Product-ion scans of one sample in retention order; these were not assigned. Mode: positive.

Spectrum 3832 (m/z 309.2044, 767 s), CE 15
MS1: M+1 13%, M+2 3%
309.2030	100
302.7492	50
98.9140	49
168.1413	48
178.1110	42
136.1127	38
279.1426	35
253.0993	35
253.1985	34
151.8895	33
67.8839	32
247.2829	31
246.2921	31
122.1349	30
56.9610	28
213.1248	26
223.0752	24
204.0653	24
222.1237	24
203.1079	23
250.9874	23
128.1494	22

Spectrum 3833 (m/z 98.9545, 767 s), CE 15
57.8249	100
51.8903	69
71.7077	55
65.5670	42
73.7560	42

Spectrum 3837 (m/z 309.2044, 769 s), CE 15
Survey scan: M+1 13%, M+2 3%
67.0501	100
69.0379	100
173.1032	94
205.1190	94
197.0207	62
181.2285	61
103.0456	60
233.0883	58
84.0250	57
251.0342	53
266.2877	53
100.9513	51
105.0796	50
152.9846	47
83.0418	46
131.0532	46
136.9860	46
190.0300	40
136.0800	38
251.1642	33
133.0928	32
146.0547	31

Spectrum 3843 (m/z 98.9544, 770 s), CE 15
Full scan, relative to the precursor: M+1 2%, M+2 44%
82.0725	100
73.8917	71
91.9258	68
79.9887	62
96.1344	55
69.9858	52
93.0924	46
76.0963	45
88.9803	45
73.9498	44
78.9854	39
95.1089	39
82.0840	36
94.0545	35
78.9310	35
84.8943	34
52.9633	32
56.8934	32
92.9175	32
51.0159	29
94.9660	28
50.9614	27

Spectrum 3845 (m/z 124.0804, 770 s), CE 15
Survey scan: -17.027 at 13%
73.9381	100
82.0597	97
118.6386	76
63.2614	62
124.0823	48

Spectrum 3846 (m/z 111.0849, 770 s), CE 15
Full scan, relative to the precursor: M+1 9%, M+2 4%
72.9290	100
97.0552	90
98.9547	87
97.9456	68
100.9491	64
74.9304	53

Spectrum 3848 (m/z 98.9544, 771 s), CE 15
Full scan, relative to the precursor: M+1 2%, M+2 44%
65.0724	100

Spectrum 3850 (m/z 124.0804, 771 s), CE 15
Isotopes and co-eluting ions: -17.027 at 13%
124.0795	100
109.0622	94
97.0671	71

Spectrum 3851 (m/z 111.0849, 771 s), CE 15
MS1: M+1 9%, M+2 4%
98.9548	100
97.0588	62
111.0869	51
70.0584	50
106.0627	47
97.9434	39
95.0539	26

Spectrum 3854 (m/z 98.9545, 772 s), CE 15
60.0380	100
57.0741	80
51.9555	66
85.9919	64
54.0377	58
69.0161	49
81.0505	47
93.1259	46
90.0431	42
61.9064	38
51.9411	36
65.0627	29
94.9773	29
75.9853	27
88.0609	27
95.0968	27
57.0518	26

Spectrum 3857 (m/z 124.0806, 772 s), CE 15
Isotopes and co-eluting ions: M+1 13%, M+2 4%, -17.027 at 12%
81.0398	100
124.0794	27
66.9483	24

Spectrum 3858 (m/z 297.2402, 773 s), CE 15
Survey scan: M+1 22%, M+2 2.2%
297.2410	100
253.0276	98
140.8671	92
257.0556	73
186.1237	69
242.9600	67
183.1313	63
162.0852	51
255.1117	43
98.9670	43
253.0345	42
139.0793	41
96.0714	40
119.0792	37
255.0445	37
282.0502	32
73.9479	32
154.1140	29
198.0712	28
212.0379	28
283.0281	28
166.9247	27

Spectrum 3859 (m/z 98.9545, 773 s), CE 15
94.1711	100
73.3600	29
50.5038	21

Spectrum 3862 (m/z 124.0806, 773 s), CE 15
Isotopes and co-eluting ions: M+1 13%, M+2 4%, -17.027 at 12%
67.0209	100

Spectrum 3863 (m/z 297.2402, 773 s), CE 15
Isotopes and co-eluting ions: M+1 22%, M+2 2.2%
297.2425	100
138.1232	56
72.9276	54
179.9974	48
105.0629	45
257.2687	42
135.1082	34
229.0264	32
95.0790	31
217.8831	30
221.0336	28
215.8874	26
129.8723	25
213.8881	25
196.0217	22
250.1931	22
174.8606	21
226.2175	20
265.0187	20
280.2619	20
159.0387	19
167.8655	19

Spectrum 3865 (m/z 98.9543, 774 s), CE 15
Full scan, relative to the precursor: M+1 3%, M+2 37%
65.0767	100
52.0334	53
72.9681	53
73.9687	39
87.9319	37
73.1064	36
82.0786	36
77.0299	36
52.0490	30
97.0129	27
50.0404	24
85.0958	23
96.0961	23

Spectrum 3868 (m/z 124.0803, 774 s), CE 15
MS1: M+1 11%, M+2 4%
124.0795	100
110.3325	46
95.0513	35
62.6784	18

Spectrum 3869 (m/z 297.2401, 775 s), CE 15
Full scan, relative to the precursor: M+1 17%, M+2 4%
297.2384	100
239.1322	59
167.9863	57
191.0477	52
108.0739	52
256.0614	47
224.0301	43
217.1148	32
82.0587	30
172.0025	30
234.0477	29
269.0583	28
206.0100	27
213.1104	26
227.1058	25
238.1310	24
281.0635	24
213.1598	24
237.0650	23
213.1247	21
161.8608	20
195.1139	20

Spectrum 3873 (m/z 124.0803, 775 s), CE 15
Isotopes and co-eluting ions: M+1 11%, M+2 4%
109.0659	100
83.0497	79
121.1360	68
120.8664	64

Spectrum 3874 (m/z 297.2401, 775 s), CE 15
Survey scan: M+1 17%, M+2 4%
297.2426	100
232.1569	34
281.0631	33
163.0479	32
192.0879	30
96.0734	25
153.8831	23
284.0853	22
209.0536	22
192.0001	21
197.0378	21
79.0475	20
152.0983	19
238.0398	17
105.0638	16
167.8602	16
186.0988	15
93.0629	15
256.1243	14
122.0910	14
96.9489	13
241.8812	13

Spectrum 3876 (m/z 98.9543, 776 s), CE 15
95.8985	100
71.0661	63
52.9559	41
85.0172	39
96.1318	37
58.0668	35
86.0793	35
74.9020	34
51.0381	31
53.0795	31
81.9452	30
89.0045	30
75.0723	29
52.9882	28
64.8924	28
82.8770	27
86.1070	21
71.9767	18
57.9047	18
73.9281	17

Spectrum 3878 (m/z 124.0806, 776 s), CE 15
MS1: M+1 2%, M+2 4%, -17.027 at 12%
84.0486	100
122.0769	86
101.6542	64

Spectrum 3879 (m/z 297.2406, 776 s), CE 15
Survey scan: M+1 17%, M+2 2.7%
135.9903	100
297.2429	92
172.1411	44
281.0670	40
187.0802	35
225.9543	33
267.2065	33
107.0235	28
269.1588	28
173.1322	27
142.9780	25
161.0748	24
196.8785	24
271.1676	23
168.9250	23
267.0471	23
167.0667	22
185.8742	22
283.1230	22
132.0510	21
172.8559	20
79.0472	20

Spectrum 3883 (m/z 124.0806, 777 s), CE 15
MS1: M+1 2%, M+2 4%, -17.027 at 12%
79.2364	100
112.0808	72
124.0793	43

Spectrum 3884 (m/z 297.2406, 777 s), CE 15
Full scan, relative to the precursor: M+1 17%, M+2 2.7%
199.1039	100
67.0485	70
95.0549	56
281.0611	48
297.2407	45
120.0616	42
138.1249	42
189.0810	38
140.9851	34
210.8810	34
72.0747	33
196.0264	33
107.0776	32
185.8595	32
253.0692	32
185.2075	27
265.0209	27
272.0422	27
198.1449	25
119.0542	22
100.9688	21
180.1159	21

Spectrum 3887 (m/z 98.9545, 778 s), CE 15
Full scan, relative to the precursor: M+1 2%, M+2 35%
81.9136	100
69.9862	88
63.9838	88
54.0794	80
70.0421	68
78.9928	68
57.0160	61
56.0216	59
74.0979	59
94.0037	51
70.9841	42
76.9570	42
79.9872	41
51.0545	40
64.0601	36
78.9533	34
86.0278	34
70.8791	34
63.0028	32
93.0287	29
67.0250	27
74.9427	27

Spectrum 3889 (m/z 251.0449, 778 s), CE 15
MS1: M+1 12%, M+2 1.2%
251.0456	100
152.0556	74
153.0640	68
154.0676	43
229.7851	29
233.0272	28
211.0513	27
154.0620	24
214.1074	24
152.0144	23
151.0490	23
194.8896	18
209.1846	18
150.0942	18
183.9732	17
157.0091	17
171.1091	17
175.1336	16
97.0563	15
131.0816	15
217.0882	15
165.0580	14

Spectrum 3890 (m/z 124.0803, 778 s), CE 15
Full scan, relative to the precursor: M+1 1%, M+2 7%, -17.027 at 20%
124.0792	100
109.0691	36
54.0256	22

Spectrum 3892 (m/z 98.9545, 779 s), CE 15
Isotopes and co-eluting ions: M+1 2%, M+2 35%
51.9588	100

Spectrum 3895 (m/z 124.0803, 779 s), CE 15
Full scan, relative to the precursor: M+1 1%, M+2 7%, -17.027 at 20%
109.0690	100
124.0794	74
68.0430	48
121.9682	37
106.9904	33

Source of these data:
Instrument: Waters SYNAPT G2-S
